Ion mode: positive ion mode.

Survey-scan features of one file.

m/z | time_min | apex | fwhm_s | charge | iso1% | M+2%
141.962 | 0.16 | 2.0e2 | 9 | - | - | -
141.965 | 0.27 | 1.9e2 | 3 | - | - | -
158.968 | 0.41 | 1.4e2 | 13 | - | - | -
141.964 | 0.44 | 2.0e2 | 24 | - | - | -
158.966 | 0.64 | 1.4e2 | 12 | - | - | -
268.952 | 0.69 | 1.3e2 | 3 | - | - | -
223.993 | 0.70 | 7.0e2 | 5 | - | - | -
128.024 | 0.70 | 1.9e2 | 5 | - | - | -
182.966 | 0.70 | 1.5e2 | 4 | - | - | -
114.992 | 0.70 | 1.4e2 | 4 | - | - | -
110.004 | 0.71 | 1.1e3 | 3 | - | - | -
111.014 | 0.71 | 3.5e2 | 4 | - | - | -
151.040 | 0.71 | 3.4e2 | 4 | - | - | -
225.992 | 0.71 | 2.5e2 | 4 | - | - | -
413.893 | 0.71 | 1.4e2 | 5 | - | - | -
140.966 | 0.72 | 3.9e2 | 4 | - | - | -
200.978 | 0.72 | 2.6e2 | 4 | - | - | -
594.760 | 0.77 | 1.6e2 | 3 | - | - | -
947.566 | 0.77 | 1.4e2 | 3 | - | - | -
460.780 | 0.78 | 6.0e2 | 3 | - | - | -
442.805 | 0.78 | 5.4e2 | 3 | - | - | -
778.664 | 0.78 | 2.6e2 | 4 | - | - | -
948.581 | 0.78 | 2.5e2 | 3 | - | - | -
696.698 | 0.78 | 2.0e2 | 3 | - | - | -
290.848 | 0.79 | 3.6e3 | 2 | - | - | -
542.740 | 0.79 | 2.0e3 | 3 | - | - | -
458.779 | 0.79 | 1.3e3 | 3 | - | - | -
292.852 | 0.79 | 1.3e3 | 3 | - | - | -
122.927 | 0.79 | 1.1e3 | 4 | - | - | -
544.741 | 0.79 | 1.1e3 | 5 | - | - | -
526.769 | 0.79 | 8.6e2 | 3 | - | - | -
626.707 | 0.79 | 4.2e2 | 3 | - | - | -
610.733 | 0.79 | 3.8e2 | 3 | - | - | -
710.677 | 0.79 | 3.0e2 | 3 | - | - | -
946.580 | 0.79 | 2.3e2 | 3 | - | - | -
190.919 | 0.79 | 1.9e2 | 4 | - | - | -
294.854 | 0.79 | 1.5e2 | 3 | - | - | -
954.575 | 0.79 | 1.4e2 | 3 | - | - | -
1039.535 | 0.79 | 1.2e2 | 2 | - | - | -
991.556 | 0.79 | 1.0e2 | 3 | - | - | -
208.892 | 0.79 | 7.2e2 | 3 | - | - | -
124.929 | 0.79 | 2.4e2 | 4 | - | - | -
212.856 | 0.81 | 4.4e2 | 2 | - | - | -
104.108 | 0.82 | 4.3e2 | 3 | - | - | -
134.050 | 0.83 | 2.1e2 | 3 | - | - | -
258.115 | 0.85 | 4.7e2 | 3 | - | - | -
102.058 | 0.85 | 1.4e2 | 4 | - | - | -
147.080 | 0.86 | 4.4e2 | 4 | - | - | -
130.053 | 0.86 | 3.7e2 | 4 | - | - | -
215.022 | 0.86 | 1.5e2 | 3 | - | - | -
138.056 | 0.90 | 6.5e2 | 3 | - | - | -
116.072 | 0.92 | 4.3e2 | 2 | - | - | -
543.143 | 0.94 | 1.4e3 | 3 | - | - | -
325.118 | 0.94 | 1.2e3 | 2 | - | - | -
382.090 | 0.94 | 9.2e2 | 5 | - | - | -
127.041 | 0.94 | 4.8e2 | 2 | - | - | -
145.053 | 0.94 | 3.3e2 | 4 | - | - | -
145.056 | 0.95 | 2.9e2 | 3 | - | - | -
365.111 | 0.96 | 8.8e2 | 5 | - | - | -
490.191 | 0.96 | 4.1e2 | 4 | - | - | -
177.047 | 0.96 | 1.6e2 | 3 | - | - | -
576.115 | 0.96 | 1.2e2 | 3 | 1 | 36 | -
723.213 | 0.96 | 5.2e2 | 4 | 1 | 27 | -
476.173 | 0.96 | 2.0e2 | 4 | - | - | -
230.998 | 0.98 | 1.4e2 | 9 | - | - | -
460.212 | 1.01 | 1.3e2 | 4 | - | - | -
338.109 | 1.09 | 1.5e2 | 5 | - | - | -
338.106 | 1.12 | 1.6e2 | 8 | - | - | -
381.082 | 1.14 | 2.9e2 | 4 | - | - | -
141.023 | 1.18 | 1.3e2 | 6 | - | - | -
118.090 | 1.29 | 1.9e2 | 6 | - | - | -
338.108 | 1.33 | 8.4e2 | 4 | 1 | 17 | -
242.998 | 1.38 | 1.2e2 | 4 | - | - | -
150.061 | 1.44 | 1.0e2 | 3 | - | - | -
309.102 | 1.46 | 2.7e2 | 4 | - | - | -
308.092 | 1.47 | 1.5e3 | 6 | - | - | -
449.976 | 1.48 | 1.3e2 | 3 | - | - | -
227.022 | 1.49 | 3.6e2 | 3 | - | - | -
169.017 | 1.49 | 2.9e2 | 3 | - | - | -
242.996 | 1.49 | 2.5e2 | 4 | - | - | -
437.980 | 1.51 | 4.9e2 | 3 | - | - | -
438.991 | 1.51 | 3.4e2 | 4 | - | - | -
129.023 | 1.51 | 3.3e2 | 5 | - | - | -
393.991 | 1.51 | 2.0e2 | 4 | - | - | -
139.007 | 1.51 | 1.8e2 | 3 | - | - | -
165.058 | 1.67 | 3.4e2 | 7 | - | - | -
123.048 | 1.67 | 2.5e2 | 8 | - | - | -
322.094 | 1.83 | 1.9e2 | 4 | - | - | -
332.139 | 1.84 | 3.9e2 | 4 | - | - | -
182.084 | 1.88 | 6.6e2 | 4 | - | - | -
136.079 | 1.88 | 1.0e2 | 3 | - | - | -
307.084 | 1.89 | 5.5e2 | 3 | 2 | 26 | -
165.059 | 1.89 | 2.8e2 | 3 | - | - | -
101.027 | 1.89 | 1.9e2 | 3 | - | - | -
132.105 | 1.98 | 3.9e2 | 4 | - | - | -
158.966 | 2.01 | 1.1e2 | 8 | - | - | -
132.101 | 2.05 | 6.7e2 | 3 | - | - | -
158.968 | 2.21 | 1.3e2 | 10 | - | - | -
120.084 | 2.56 | 3.0e2 | 3 | 1 | 17 | -
422.168 | 2.71 | 2.3e2 | 4 | - | - | -
242.104 | 2.71 | 1.1e2 | 4 | - | - | -
404.157 | 2.72 | 2.8e2 | 3 | - | - | -
474.185 | 2.93 | 4.1e2 | 2 | - | - | -
475.179 | 2.93 | 1.0e2 | 3 | - | - | -
448.204 | 3.14 | 4.6e2 | 3 | 1 | 18 | -
323.079 | 3.42 | 4.9e2 | 3 | - | - | -
139.046 | 3.42 | 1.4e2 | 4 | - | - | -
158.967 | 3.53 | 1.7e2 | 81 | - | - | -
347.142 | 3.56 | 1.5e2 | 3 | - | - | -
581.157 | 3.61 | 1.6e3 | 3 | 1 | 28 | -
582.163 | 3.80 | 3.4e3 | 4 | 1 | 25 | -
603.145 | 3.80 | 4.2e2 | 4 | - | - | -
1161.310 | 3.80 | 4.1e2 | 2 | - | - | -
1214.207 | 3.80 | 1.6e2 | 2 | - | - | -
608.122 | 3.80 | 1.5e2 | 3 | - | - | -
613.156 | 3.81 | 3.4e2 | 3 | - | - | -
406.166 | 3.82 | 2.2e2 | 6 | - | - | -
565.164 | 3.89 | 1.6e3 | 3 | 1 | 30 | -
587.154 | 3.89 | 1.1e2 | 4 | - | - | -
612.176 | 3.93 | 2.6e3 | 3 | 1 | 25 | -
633.157 | 3.93 | 3.5e2 | 3 | - | - | -
643.170 | 3.94 | 2.1e2 | 3 | - | - | -
634.150 | 3.94 | 1.0e2 | 3 | - | - | -
1182.225 | 4.06 | 1.8e2 | 3 | - | - | -
618.072 | 4.06 | 1.2e2 | 2 | - | - | -
566.166 | 4.07 | 4.1e3 | 4 | 1 | 24 | 6
588.155 | 4.08 | 1.4e2 | 4 | 1 | 40 | -
925.215 | 4.08 | 1.1e2 | 3 | - | - | -
340.082 | 4.10 | 5.3e2 | 4 | - | - | -
449.114 | 4.13 | 1.8e3 | 3 | 1 | 24 | -
566.170 | 4.17 | 6.1e2 | 4 | - | - | -
236.187 | 4.25 | 3.8e2 | 4 | 1 | 11 | -
648.091 | 4.29 | 1.9e2 | 5 | - | - | -
649.107 | 4.29 | 1.6e2 | 3 | - | - | -
1242.242 | 4.29 | 1.2e2 | 3 | - | - | -
596.180 | 4.30 | 2.3e3 | 3 | 1 | 26 | -
617.161 | 4.30 | 3.6e2 | 4 | 1 | 30 | -
480.231 | 4.34 | 3.7e2 | 3 | - | - | -
158.967 | 4.35 | 2.1e2 | 55 | - | - | -
757.213 | 4.40 | 3.1e3 | 3 | 1 | 37 | -
565.172 | 4.40 | 1.6e2 | 3 | - | - | -
625.182 | 4.41 | 6.4e3 | 4 | 1 | 39 | -
787.228 | 4.42 | 5.5e3 | 3 | 1 | 37 | -
809.201 | 4.42 | 1.7e2 | 4 | - | - | -
678.104 | 4.42 | 1.6e2 | 2 | - | - | -
809.173 | 4.43 | 1.3e2 | 4 | - | - | -
480.234 | 4.46 | 3.4e2 | 3 | - | - | -
482.252 | 4.50 | 2.8e2 | 3 | - | - | -
683.160 | 4.53 | 5.3e2 | 2 | - | - | -
595.178 | 4.54 | 1.3e2 | 5 | - | - | -
433.118 | 4.57 | 2.0e2 | 5 | - | - | -
347.173 | 4.63 | 3.0e2 | 3 | - | - | -
339.078 | 4.64 | 2.7e2 | 3 | - | - | -
503.202 | 4.66 | 6.1e2 | 4 | - | - | -
543.196 | 4.66 | 1.4e2 | 3 | - | - | -
801.236 | 4.85 | 8.3e3 | 3 | 1 | 38 | 11
741.218 | 4.86 | 1.9e3 | 3 | 1 | 42 | 12
493.143 | 4.87 | 8.4e2 | 2 | 1 | 25 | -
331.086 | 4.87 | 3.6e2 | 3 | - | - | -
771.227 | 4.88 | 8.3e3 | 4 | 1 | 35 | 10
793.206 | 4.89 | 3.1e2 | 5 | 1 | 54 | -
655.204 | 4.90 | 4.8e2 | 3 | 1 | 36 | -
639.204 | 5.04 | 1.0e3 | 3 | 1 | 34 | -
625.179 | 5.11 | 2.2e2 | 3 | - | - | -
771.229 | 5.17 | 2.8e2 | 4 | - | - | -
158.966 | 5.18 | 2.2e2 | 44 | - | - | -
772.220 | 5.18 | 1.4e2 | 4 | - | - | -
353.095 | 5.23 | 2.4e2 | 6 | - | - | -
493.132 | 5.29 | 4.3e3 | 4 | - | - | -
494.144 | 5.30 | 1.4e3 | 4 | 1 | 27 | -
985.281 | 5.30 | 1.0e3 | 3 | 1 | 49 | 18
1038.194 | 5.30 | 1.2e2 | 3 | - | - | -
463.132 | 5.34 | 3.5e2 | 5 | - | - | -
158.966 | 5.39 | 2.3e2 | 9 | - | - | -
493.140 | 5.51 | 3.7e2 | 4 | - | - | -
689.222 | 5.54 | 6.4e2 | 4 | 1 | 36 | -
719.234 | 5.54 | 4.7e2 | 4 | 1 | 43 | -
130.973 | 5.58 | 9.9e1 | 6 | - | - | -
801.236 | 5.68 | 2.7e2 | 4 | 1 | 46 | -
689.224 | 5.72 | 5.9e2 | 4 | 1 | 42 | 11
130.970 | 5.78 | 1.1e2 | 9 | - | - | -
411.044 | 5.81 | 2.3e2 | 3 | - | - | -
271.195 | 6.05 | 1.5e2 | 4 | - | - | -
433.253 | 6.06 | 2.6e2 | 4 | - | - | -
504.176 | 6.06 | 1.2e2 | 2 | - | - | -
158.966 | 6.11 | 2.5e2 | 39 | - | - | -
130.972 | 6.21 | 1.2e2 | 25 | - | - | -
271.197 | 6.27 | 2.4e2 | 4 | - | - | -
473.248 | 6.28 | 2.7e2 | 3 | - | - | -
451.264 | 6.28 | 1.7e2 | 3 | - | - | -
557.176 | 6.41 | 4.0e2 | 4 | - | - | -
801.237 | 6.41 | 3.5e2 | 5 | 1 | 38 | -
761.242 | 6.42 | 8.7e2 | 5 | 1 | 44 | 15
558.170 | 6.42 | 1.1e2 | 4 | - | - | -
130.972 | 6.57 | 1.2e2 | 31 | - | - | -
186.966 | 6.68 | 9.8e1 | 3 | - | - | -
186.962 | 6.79 | 1.0e2 | 6 | - | - | -
186.964 | 6.94 | 1.1e2 | 9 | - | - | -
130.972 | 7.57 | 1.2e2 | 42 | - | - | -
197.157 | 7.68 | 1.2e2 | 4 | - | - | -
482.240 | 7.69 | 1.1e2 | 4 | 1 | 45 | -
179.147 | 7.69 | 3.1e2 | 6 | 1 | 19 | -
161.137 | 7.69 | 1.5e2 | 8 | - | - | -
186.960 | 7.71 | 1.0e2 | 4 | - | - | -
186.964 | 7.77 | 1.0e2 | 3 | - | - | -
158.966 | 7.81 | 3.0e2 | 256 | - | - | -
130.972 | 7.92 | 1.0e2 | 44 | - | - | -
549.313 | 7.95 | 2.1e2 | 6 | - | - | -
186.964 | 7.96 | 1.0e2 | 10 | - | - | -
567.325 | 7.97 | 1.4e2 | 5 | - | - | -
186.962 | 8.14 | 1.1e2 | 13 | - | - | -
186.962 | 8.45 | 1.1e2 | 10 | - | - | -
130.974 | 8.46 | 1.1e2 | 23 | - | - | -
186.969 | 8.68 | 1.1e2 | 7 | - | - | -
186.965 | 8.89 | 1.2e2 | 25 | - | - | -
387.188 | 9.04 | 4.7e2 | 15 | 1 | 25 | -
388.189 | 9.05 | 1.2e2 | 5 | - | - | -
409.170 | 9.09 | 3.4e2 | 15 | - | - | -
418.229 | 9.09 | 2.4e2 | 16 | - | - | -
432.247 | 9.09 | 1.1e2 | 12 | - | - | -
466.236 | 9.10 | 1.2e2 | 9 | - | - | -
186.966 | 9.22 | 9.9e1 | 3 | - | - | -
186.963 | 9.29 | 1.1e2 | 3 | - | - | -
112.019 | 9.39 | 1.0e2 | 87 | - | - | -
186.964 | 9.46 | 1.1e2 | 3 | - | - | -
112.021 | 9.65 | 9.8e1 | 7 | - | - | -
186.966 | 9.72 | 1.0e2 | 11 | - | - | -
186.970 | 9.83 | 1.0e2 | 3 | - | - | -
186.967 | 10.10 | 1.0e2 | 6 | - | - | -
112.019 | 10.33 | 1.0e2 | 8 | - | - | -
158.967 | 10.52 | 2.0e2 | 14 | 1 | 12 | -
158.967 | 10.71 | 2.1e2 | 33 | - | - | -
158.965 | 11.22 | 1.7e2 | 7 | - | - | -
158.968 | 11.28 | 1.7e2 | 21 | - | - | -
520.349 | 11.40 | 1.1e2 | 3 | - | - | -
158.969 | 11.69 | 1.5e2 | 20 | - | - | -
184.992 | 11.95 | 1.0e2 | 13 | - | - | -
357.269 | 12.19 | 1.1e2 | 15 | - | - | -
182.975 | 12.40 | 1.0e2 | 5 | - | - | -
112.021 | 12.41 | 2.0e2 | 10 | - | - | -
184.989 | 12.70 | 1.2e2 | 10 | - | - | -
182.977 | 12.80 | 1.1e2 | 11 | - | - | -
184.993 | 13.01 | 1.4e2 | 23 | - | - | -
223.999 | 13.12 | 1.2e2 | 10 | - | - | -
184.992 | 13.39 | 1.6e2 | 28 | - | - | -
182.973 | 13.62 | 1.3e2 | 13 | - | - | -
184.992 | 13.74 | 1.8e2 | 7 | - | - | -
223.994 | 13.80 | 1.3e2 | 11 | - | - | -
182.972 | 13.88 | 1.3e2 | 7 | - | - | -
223.997 | 13.97 | 1.4e2 | 3 | - | - | -
182.969 | 14.16 | 1.4e2 | 17 | - | - | -
223.993 | 14.35 | 1.2e2 | 7 | - | - | -
223.993 | 14.55 | 1.2e2 | 5 | - | - | -
182.970 | 14.56 | 1.4e2 | 16 | - | - | -
184.992 | 14.61 | 1.9e2 | 37 | - | - | -
731.452 | 14.75 | 1.3e2 | 4 | - | - | -
182.968 | 14.76 | 1.3e2 | 7 | 1 | 17 | -
223.994 | 14.78 | 1.4e2 | 8 | - | - | -
731.457 | 14.80 | 1.1e2 | 3 | - | - | -
223.994 | 14.89 | 1.5e2 | 5 | - | - | -
143.963 | 14.96 | 1.2e2 | 6 | - | - | -
186.985 | 14.96 | 1.1e2 | 7 | - | - | -
111.524 | 14.98 | 1.4e2 | 12 | - | - | -
524.524 | 15.02 | 1.0e2 | 8 | - | - | -
113.018 | 15.02 | 9.9e1 | 6 | - | - | -
186.986 | 15.06 | 1.4e2 | 6 | - | - | -
139.992 | 15.10 | 1.3e2 | 33 | - | - | -
538.540 | 15.10 | 1.3e2 | 7 | - | - | -
550.549 | 15.10 | 1.1e2 | 5 | - | - | -
113.021 | 15.11 | 1.3e2 | 6 | - | - | -
141.971 | 15.12 | 1.2e2 | 4 | - | - | -
184.991 | 15.14 | 2.9e2 | 59 | - | - | -
182.972 | 15.14 | 2.0e2 | 19 | - | - | -
223.993 | 15.14 | 1.8e2 | 15 | - | - | -
101.074 | 15.14 | 1.1e2 | 14 | - | - | -
580.582 | 15.14 | 1.0e2 | 6 | - | - | -
100.512 | 15.15 | 2.1e2 | 47 | - | - | -
186.989 | 15.17 | 1.4e2 | 4 | - | - | -
112.018 | 15.18 | 6.0e2 | 56 | - | - | -
111.525 | 15.18 | 2.1e2 | 13 | - | - | -
548.522 | 15.20 | 1.1e2 | 11 | - | - | -
143.965 | 15.20 | 1.5e2 | 28 | - | - | -
524.524 | 15.20 | 1.3e2 | 5 | - | - | -
550.540 | 15.20 | 1.3e2 | 18 | - | - | -
496.498 | 15.21 | 1.0e2 | 6 | - | - | -
111.018 | 15.22 | 1.1e3 | 64 | - | - | -
112.522 | 15.22 | 1.2e2 | 29 | - | - | -
636.645 | 15.23 | 1.0e2 | 6 | - | - | -
223.995 | 15.24 | 1.9e2 | 8 | - | - | -
562.536 | 15.25 | 1.5e2 | 5 | - | - | -
186.986 | 15.25 | 1.3e2 | 6 | - | - | -
578.581 | 15.25 | 1.3e2 | 5 | - | - | -
534.513 | 15.25 | 1.2e2 | 4 | - | - | -
510.513 | 15.25 | 1.1e2 | 6 | - | - | -
111.523 | 15.26 | 2.0e2 | 8 | - | - | -
540.551 | 15.27 | 1.2e2 | 4 | - | - | -
110.022 | 15.28 | 1.1e2 | 47 | - | - | -
526.540 | 15.29 | 1.1e2 | 7 | - | - | -
113.019 | 15.31 | 1.4e2 | 25 | - | - | -
634.634 | 15.31 | 1.1e2 | 6 | - | - | -
548.530 | 15.32 | 1.3e2 | 7 | - | - | -
588.552 | 15.32 | 1.0e2 | 7 | - | - | -
536.524 | 15.33 | 1.5e2 | 13 | - | - | -
141.969 | 15.33 | 1.2e2 | 6 | - | - | -
582.604 | 15.33 | 1.1e2 | 8 | - | - | -
580.584 | 15.34 | 1.3e2 | 7 | - | - | -
182.970 | 15.35 | 1.7e2 | 4 | - | - | -
554.565 | 15.36 | 1.2e2 | 4 | - | - | -
560.527 | 15.37 | 1.1e2 | 8 | - | - | -
636.656 | 15.37 | 1.0e2 | 11 | - | - | -
552.550 | 15.38 | 1.6e2 | 6 | - | - | -
578.578 | 15.39 | 1.7e2 | 6 | - | - | -
538.537 | 15.40 | 1.6e2 | 2 | - | - | -
550.537 | 15.41 | 1.8e2 | 12 | - | - | -
536.525 | 15.41 | 1.7e2 | 8 | - | - | -
590.574 | 15.41 | 1.4e2 | 10 | - | - | -
223.992 | 15.41 | 1.3e2 | 4 | - | - | -
534.508 | 15.41 | 1.2e2 | 8 | - | - | -
594.603 | 15.42 | 1.3e2 | 23 | - | - | -
606.600 | 15.44 | 1.4e2 | 11 | - | - | -
608.631 | 15.44 | 1.2e2 | 6 | - | - | -
576.559 | 15.45 | 1.6e2 | 8 | - | - | -
186.985 | 15.45 | 1.3e2 | 9 | - | - | -
610.629 | 15.45 | 1.2e2 | 6 | - | - | -
602.573 | 15.46 | 1.1e2 | 10 | - | - | -
574.518 | 15.46 | 1.0e2 | 4 | - | - | -
578.561 | 15.47 | 1.6e2 | 4 | 1 | 58 | -
596.607 | 15.47 | 1.2e2 | 8 | - | - | -
143.965 | 15.47 | 1.1e2 | 18 | - | - | -
141.971 | 15.47 | 1.1e2 | 3 | - | - | -
522.515 | 15.49 | 1.4e2 | 15 | - | - | -
582.616 | 15.49 | 1.2e2 | 9 | - | - | -
548.533 | 15.50 | 1.5e2 | 13 | - | - | -
560.526 | 15.50 | 1.2e2 | 3 | - | - | -
553.558 | 15.50 | 9.9e1 | 9 | - | - | -
580.590 | 15.51 | 1.8e2 | 5 | - | - | -
590.573 | 15.51 | 1.7e2 | 4 | - | - | -
520.493 | 15.52 | 1.1e2 | 5 | - | - | -
186.986 | 15.52 | 1.0e2 | 4 | - | - | -
112.521 | 15.52 | 1.0e2 | 18 | - | - | -
620.623 | 15.53 | 1.4e2 | 5 | - | - | -
588.561 | 15.53 | 1.1e2 | 3 | - | - | -
526.538 | 15.53 | 1.2e2 | 10 | - | - | -
618.606 | 15.54 | 1.4e2 | 5 | - | - | -
622.628 | 15.54 | 1.2e2 | 4 | - | - | -
648.654 | 15.54 | 1.1e2 | 5 | - | - | -
554.571 | 15.55 | 1.7e2 | 11 | - | - | -
576.558 | 15.57 | 1.9e2 | 6 | - | - | -
566.571 | 15.58 | 2.0e2 | 19 | - | - | -
510.512 | 15.58 | 1.3e2 | 15 | - | - | -
604.586 | 15.58 | 1.5e2 | 8 | - | - | -
522.510 | 15.59 | 1.5e2 | 8 | - | - | -
338.345 | 15.60 | 1.8e2 | 3 | - | - | -
101.073 | 15.60 | 1.3e2 | 8 | - | - | -
562.542 | 15.61 | 1.7e2 | 12 | - | - | -
526.545 | 15.62 | 1.3e2 | 12 | 1 | 47 | -
588.558 | 15.62 | 1.1e2 | 4 | - | - | -
574.540 | 15.63 | 1.3e2 | 3 | - | - | -
560.525 | 15.63 | 1.2e2 | 5 | - | - | -
512.528 | 15.63 | 1.0e2 | 15 | - | - | -
546.508 | 15.64 | 1.1e2 | 4 | - | - | -
564.558 | 15.64 | 2.1e2 | 14 | - | - | -
620.619 | 15.64 | 1.6e2 | 6 | - | - | -
622.630 | 15.64 | 1.5e2 | 4 | - | - | -
508.496 | 15.64 | 1.2e2 | 9 | - | - | -
660.644 | 15.64 | 1.0e2 | 5 | - | - | -
568.592 | 15.65 | 1.5e2 | 3 | - | - | -
534.503 | 15.65 | 1.2e2 | 4 | - | - | -
406.337 | 15.66 | 4.9e2 | 10 | - | - | -
338.350 | 15.66 | 2.3e2 | 6 | - | - | -
548.525 | 15.67 | 1.5e2 | 6 | - | - | -
616.593 | 15.67 | 1.4e2 | 15 | - | - | -
384.356 | 15.68 | 2.1e2 | 10 | - | - | -
550.547 | 15.69 | 2.1e2 | 10 | - | - | -
540.555 | 15.69 | 1.6e2 | 11 | - | - | -
634.633 | 15.69 | 1.3e2 | 4 | - | - | -
646.635 | 15.69 | 1.2e2 | 7 | - | - | -
564.563 | 15.69 | 2.2e2 | 3 | - | - | -
407.342 | 15.69 | 1.3e2 | 7 | - | - | -
648.662 | 15.70 | 1.4e2 | 10 | - | - | -
630.608 | 15.70 | 1.1e2 | 5 | - | - | -
592.590 | 15.72 | 2.0e2 | 23 | - | - | -
610.633 | 15.72 | 1.2e2 | 5 | - | - | -
508.491 | 15.72 | 1.1e2 | 3 | - | - | -
581.594 | 15.72 | 1.1e2 | 4 | - | - | -
566.577 | 15.74 | 2.3e2 | 12 | - | - | -
538.545 | 15.75 | 2.0e2 | 25 | - | - | -
562.546 | 15.75 | 2.0e2 | 8 | - | - | -
524.534 | 15.75 | 1.7e2 | 3 | - | - | -
522.511 | 15.75 | 1.4e2 | 21 | - | - | -
664.683 | 15.75 | 1.2e2 | 8 | - | - | -
554.573 | 15.75 | 1.9e2 | 11 | - | - | -
536.525 | 15.75 | 1.7e2 | 19 | - | - | -
101.075 | 15.75 | 1.6e2 | 37 | - | - | -
636.651 | 15.75 | 1.4e2 | 19 | - | - | -
512.517 | 15.75 | 1.1e2 | 6 | - | - | -
588.570 | 15.76 | 1.4e2 | 4 | - | - | -
578.578 | 15.77 | 2.3e2 | 20 | - | - | -
632.624 | 15.77 | 1.5e2 | 3 | - | - | -
536.533 | 15.79 | 1.9e2 | 13 | - | - | -
